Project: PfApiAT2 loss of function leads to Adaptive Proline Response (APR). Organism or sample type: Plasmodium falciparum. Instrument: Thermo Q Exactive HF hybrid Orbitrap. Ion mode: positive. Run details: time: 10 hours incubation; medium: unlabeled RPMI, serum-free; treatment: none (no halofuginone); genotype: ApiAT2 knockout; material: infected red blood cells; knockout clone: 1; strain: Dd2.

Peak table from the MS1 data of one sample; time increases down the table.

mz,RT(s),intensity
371.326,409,1.1e6
104.107,409,8.9e5
796.545,409,3.3e5
692.521,410,3.1e6
102.128,410,1.2e6
430.375,410,3.1e5
124.087,410,2.8e6
147.076,410,2.2e6
260.106,410,2.1e6
616.175,410,1.8e6
167.089,410,1.3e6
386.326,410,1.0e6
777.581,410,6.1e5
186.218,410,3.6e5
393.308,410,2.9e5
130.050,410,5.0e5
146.165,411,3.3e6
173.130,411,2.7e6
778.593,411,1.1e6
776.578,411,1.0e6
102.128,411,1.5e6
118.065,411,7.3e5
210.050,411,4.0e5
127.125,411,2.0e6
700.487,411,4.9e5
157.110,411,3.1e5
218.100,412,9.9e5
72.081,412,5.3e5
301.284,412,4.3e5
83.060,412,4.7e5
186.218,412,5.0e5
72.081,413,6.6e5
372.310,413,7.0e5
83.060,414,6.2e5
130.097,414,7.1e5
144.982,414,5.0e5
201.123,415,3.1e5
104.107,415,2.0e6
118.065,415,6.9e5
136.075,415,4.8e5
239.106,415,3.3e5
231.170,416,7.4e5
136.075,416,6.9e5
159.030,416,3.6e5
104.107,416,2.0e6
139.131,416,8.2e5
230.140,416,5.8e5
141.958,416,5.3e5
137.046,416,4.0e5
202.216,417,1.5e6
118.086,417,5.5e5
164.092,417,4.8e5
247.166,417,4.5e5
288.289,417,4.2e5
101.071,417,2.6e6
102.128,417,1.8e6
165.054,417,1.4e6
130.086,417,1.3e6
285.334,417,3.9e5
118.065,417,6.5e5
129.139,418,1.0e6
144.982,418,5.5e5
226.045,418,4.7e5
72.081,418,6.3e5
158.154,418,4.5e5
335.313,418,2.2e6
284.331,418,2.0e6
343.295,418,1.9e6
704.485,418,4.1e5
365.277,419,6.1e5
292.132,419,1.5e6
144.982,419,5.9e5
132.102,420,3.5e5
102.128,420,1.5e6
147.168,420,7.1e5
186.213,421,3.3e5
129.139,421,1.1e6
72.081,421,5.2e5
90.091,421,3.7e5
118.123,421,3.7e5
214.079,422,3.2e5
72.081,422,5.3e5
150.128,422,4.0e5
246.090,422,3.2e5
87.055,422,2.9e5
90.091,423,5.3e5
90.408,424,3.5e5
124.087,424,9.3e5
184.073,424,7.4e5
147.076,424,1.9e6
165.113,425,1.2e6
799.667,425,5.0e5
90.184,425,3.3e5
101.071,425,1.2e6
700.451,425,7.9e5
694.464,425,5.8e5
118.065,425,7.0e5
87.100,425,5.6e5
122.081,425,4.8e5
102.128,426,1.1e6
785.651,426,2.4e6
176.066,426,1.7e6
698.435,426,5.1e5
676.453,426,1.7e6
214.081,426,3.7e5
165.113,426,1.9e6
192.159,427,1.1e6
677.456,427,6.1e5
783.636,427,5.0e5
72.081,427,4.4e5
83.060,429,5.4e5
664.454,429,8.7e5
757.620,429,6.6e5
102.128,430,1.3e6
129.139,430,8.8e5
733.616,430,3.1e5
72.081,430,4.8e5
75.100,431,1.5e6
150.058,431,1.3e6
124.087,431,7.2e5
133.032,431,4.2e5
102.128,431,1.3e6
72.081,431,4.4e5
666.433,432,1.6e6
672.420,432,1.5e6
72.270,432,4.6e5
102.128,433,1.2e6
731.604,434,2.6e6
86.096,434,2.2e6
163.133,434,1.4e6
706.588,434,1.1e6
129.139,434,1.0e6
751.570,434,8.4e5
124.087,434,7.4e5
753.585,434,4.1e5
715.573,434,3.3e5
728.570,434,3.0e5
652.413,434,2.9e5
278.116,434,4.2e5
90.977,435,7.2e5
260.124,435,2.9e5
78.174,436,9.5e5
78.284,436,3.9e5
717.589,436,9.0e5
658.405,436,3.3e5
636.422,437,1.0e6
102.128,437,9.8e5
80.616,437,4.3e5
130.159,437,1.8e6
78.174,437,1.7e6
78.285,437,7.2e5
726.057,437,4.2e5
78.172,437,7.5e5
184.073,438,2.0e6
343.285,438,6.8e5
80.616,438,5.0e5
677.557,438,3.5e5
689.558,439,2.0e6
104.107,439,1.8e6
795.549,439,4.4e5
791.527,440,1.2e6
675.542,440,7.6e5
711.539,440,2.3e6
247.144,440,1.0e6
779.526,440,9.4e5
123.092,440,6.0e5
269.125,442,3.2e6
185.115,442,2.3e6
765.510,442,1.3e6
132.003,442,9.7e5
737.357,442,7.0e5
70.540,442,6.2e5
703.363,442,4.4e5
220.167,442,3.8e5
85.649,442,4.2e5
304.058,442,3.6e5
736.856,442,2.2e6
771.350,442,8.3e5
78.095,442,5.1e5
238.067,442,3.9e5
93.203,442,3.6e5
277.098,443,5.5e5
160.968,443,8.3e5
668.869,444,9.7e5
772.853,444,5.6e5
158.969,444,4.7e5
237.074,445,8.6e5
74.096,445,2.1e6
203.223,445,9.1e5
226.963,446,1.6e6
90.974,446,6.0e5
92.981,446,5.3e5
226.969,446,4.0e5
129.139,446,3.1e5
90.980,446,6.9e5
90.980,448,4.6e5
72.081,448,5.9e5
103.131,449,2.4e6
146.165,450,1.6e6
216.922,450,7.7e5
